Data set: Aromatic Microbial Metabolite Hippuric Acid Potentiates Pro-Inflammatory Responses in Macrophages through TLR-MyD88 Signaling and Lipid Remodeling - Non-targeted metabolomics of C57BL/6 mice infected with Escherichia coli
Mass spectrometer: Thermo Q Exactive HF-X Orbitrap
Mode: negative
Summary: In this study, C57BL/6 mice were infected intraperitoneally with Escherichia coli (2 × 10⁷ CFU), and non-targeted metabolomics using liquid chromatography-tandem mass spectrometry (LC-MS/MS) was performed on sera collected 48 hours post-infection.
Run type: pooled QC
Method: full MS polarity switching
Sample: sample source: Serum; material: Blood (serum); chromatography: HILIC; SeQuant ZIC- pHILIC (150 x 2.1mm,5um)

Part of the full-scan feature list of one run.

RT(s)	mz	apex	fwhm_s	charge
602	179.056	3.1e6	5	-
602	78.959	1.9e6	5	-
602	121.029	1.6e6	14	-
602	133.014	1.6e6	5	-
602	361.008	6.0e5	5	-
602	236.930	5.4e5	7	-
602	177.041	4.4e5	8	-
602	234.924	3.6e5	40	-
602	283.030	3.5e5	5	-
602	306.989	3.4e5	11	-
602	312.109	3.1e5	8	-
602	279.072	2.3e5	7	-
602	421.066	2.2e5	10	-
603	174.947	4.0e6	3	-
603	252.925	2.0e6	5	-
603	194.946	2.0e6	7	-
603	254.913	1.7e6	7	-
603	333.060	1.4e6	7	1
603	234.914	1.3e6	6	-
603	312.891	7.7e5	5	1
603	176.936	6.7e5	5	-
603	330.902	6.3e5	5	-
603	170.997	5.5e5	61	-
603	424.050	2.7e5	8	-
603	348.912	2.7e5	5	-
605	314.880	1.8e6	7	-
605	274.873	1.5e6	6	-
605	135.030	8.4e5	9	-
605	277.033	5.6e5	7	-
605	205.035	3.7e5	9	-
605	374.847	3.5e5	5	-
605	352.850	3.3e5	5	-
605	237.989	3.0e5	8	-
605	299.015	2.1e5	7	-
605	178.952	2.1e5	7	-
605	275.872	2.0e5	6	-
606	84.009	3.2e6	22	-
606	115.004	6.2e5	5	-
606	197.895	5.9e5	9	1
606	296.870	3.7e5	6	-
606	326.989	3.1e5	7	-
607	174.957	3.8e6	24	-
607	179.056	3.5e6	7	1
607	292.924	2.7e6	3	-
607	236.903	1.6e6	8	-
607	101.061	1.4e6	26	-
607	134.017	1.2e6	3	-
607	394.847	4.9e5	7	-
607	352.890	2.8e5	11	-
607	198.918	2.4e5	37	-
607	157.014	2.3e5	9	-
607	467.092	2.0e5	9	-
608	334.880	2.9e6	20	1
608	91.022	2.4e6	5	-
608	143.108	2.0e6	14	-
608	474.813	2.8e5	18	-
608	196.951	2.3e5	11	-
609	138.020	3.0e6	11	-
609	414.846	1.7e6	12	-
609	390.901	3.9e5	11	-
609	133.001	2.8e5	5	-
609	158.925	2.4e5	14	-
609	610.801	2.3e5	8	-
610	512.823	7.2e5	12	-
610	239.997	6.6e5	14	2
610	240.995	4.1e5	12	2
610	246.992	2.5e5	16	-
611	481.001	3.6e6	12	1
611	101.061	1.3e6	8	-
611	578.978	9.3e5	14	1
611	412.883	5.3e5	18	-
611	71.014	5.3e5	6	-
611	133.025	4.3e5	7	-
611	423.979	4.0e5	12	-
611	523.058	3.3e5	14	1
611	133.008	3.1e5	9	-
611	484.993	2.9e5	12	1
611	436.828	2.8e5	17	-
612	84.009	3.4e6	7	-
612	89.024	2.4e6	8	1
612	133.027	6.4e5	8	-
612	368.059	4.3e5	12	-
612	133.001	3.0e5	15	-
614	275.022	1.7e6	7	1
614	238.977	4.2e5	10	-
614	274.025	3.8e5	7	-
614	165.019	2.9e5	90	-
614	254.937	2.1e5	15	-
615	89.024	2.8e6	26	1
615	230.992	1.7e6	11	-
615	71.014	5.4e5	8	-
615	308.992	3.2e5	6	-
615	316.954	2.9e5	18	-
615	72.993	2.5e5	9	-
615	232.940	2.3e5	11	-
617	143.108	2.0e6	9	-
617	133.018	4.0e5	9	-
617	272.948	2.5e5	16	-
617	394.856	2.2e5	33	-
617	482.103	2.1e5	10	-
618	93.035	3.7e6	11	-
618	91.022	2.4e6	7	-
618	121.029	1.7e6	17	-
618	314.906	9.1e5	28	-
618	328.974	3.6e5	12	-
619	84.009	3.4e6	25	-
619	138.020	2.8e6	3	-
619	216.929	1.4e6	19	-
619	274.141	7.5e5	9	1
619	454.839	2.2e5	28	-
620	129.092	8.5e5	32	-
620	439.019	5.5e5	8	1
620	308.058	4.1e5	43	-
622	194.906	1.3e6	5	-
622	75.009	6.8e5	45	-
622	151.040	3.5e5	26	-
623	328.937	3.1e5	11	-
624	207.015	2.9e6	10	1
624	259.023	1.6e6	18	-
624	216.929	1.2e6	5	-
624	289.033	7.8e5	9	1
624	351.057	4.9e5	9	1
624	357.000	3.2e5	18	-
624	96.977	3.0e5	13	-
625	138.020	2.8e6	11	-
625	116.929	1.3e6	7	-
625	152.986	1.2e6	6	-
625	182.997	2.2e5	9	-
627	194.906	2.6e6	3	-
627	80.965	2.1e5	16	-
628	216.929	1.2e6	9	-
628	336.888	2.4e5	32	-
629	254.914	3.7e6	27	-
629	91.022	2.4e6	44	-
629	116.929	1.9e6	5	-
629	374.847	3.6e5	22	-
629	356.862	3.0e5	31	-
629	403.147	2.4e5	9	-
629	194.901	2.1e5	33	-
631	93.035	3.5e6	10	-
631	296.870	3.4e5	23	-
631	289.116	2.7e5	9	-
631	392.858	2.1e5	22	-
632	314.881	1.7e6	23	-
632	332.891	2.1e5	24	-
633	138.020	2.9e6	6	-
633	96.961	7.1e5	5	-
634	196.895	4.0e6	19	-
634	258.992	9.1e5	14	1
634	73.029	7.3e5	111	-
634	265.148	2.2e5	42	-
635	174.947	4.2e6	30	-
635	143.108	1.9e6	8	-
635	234.914	1.4e6	27	-
635	156.946	1.3e6	40	-
635	390.869	2.2e5	27	1
636	175.036	7.4e5	8	-
636	101.024	6.9e5	6	-
636	76.970	4.9e5	11	-
636	132.030	3.1e5	8	-
639	84.009	3.2e6	14	-
639	135.030	3.0e6	13	-
639	170.997	5.4e5	43	-
639	275.872	2.6e5	25	-
640	196.895	3.7e6	13	-
640	274.873	1.7e6	25	-
640	272.884	1.2e6	26	-
640	195.906	1.1e6	25	1
640	312.891	8.9e5	26	1
640	330.902	6.8e5	26	-
640	352.850	4.0e5	24	-
640	96.977	3.2e5	35	-
640	348.912	3.0e5	27	1
640	118.952	2.8e5	40	-
640	350.861	2.4e5	25	-
640	158.944	2.3e5	30	-
640	175.947	2.2e5	32	-
641	252.925	2.0e6	29	-
641	558.065	2.5e5	17	1
641	273.883	2.2e5	27	-
642	116.929	3.9e6	16	-
642	138.020	2.6e6	9	-
642	184.986	4.2e5	3	-
642	378.982	2.7e5	9	-
643	357.000	4.6e5	10	-
643	337.000	4.0e5	10	-
643	192.912	3.8e5	29	-
643	358.948	2.8e5	8	-
643	416.967	2.8e5	9	-
644	275.089	3.2e5	9	1
645	259.013	2.4e5	27	-
647	209.030	2.0e6	16	1
647	117.929	4.4e5	29	-
648	262.963	6.1e5	16	-
648	390.982	4.7e5	11	-
649	191.020	2.4e6	11	-
649	156.946	1.6e6	11	-
649	165.041	1.3e6	17	1
649	96.960	1.3e6	13	-
649	313.004	9.3e5	11	-
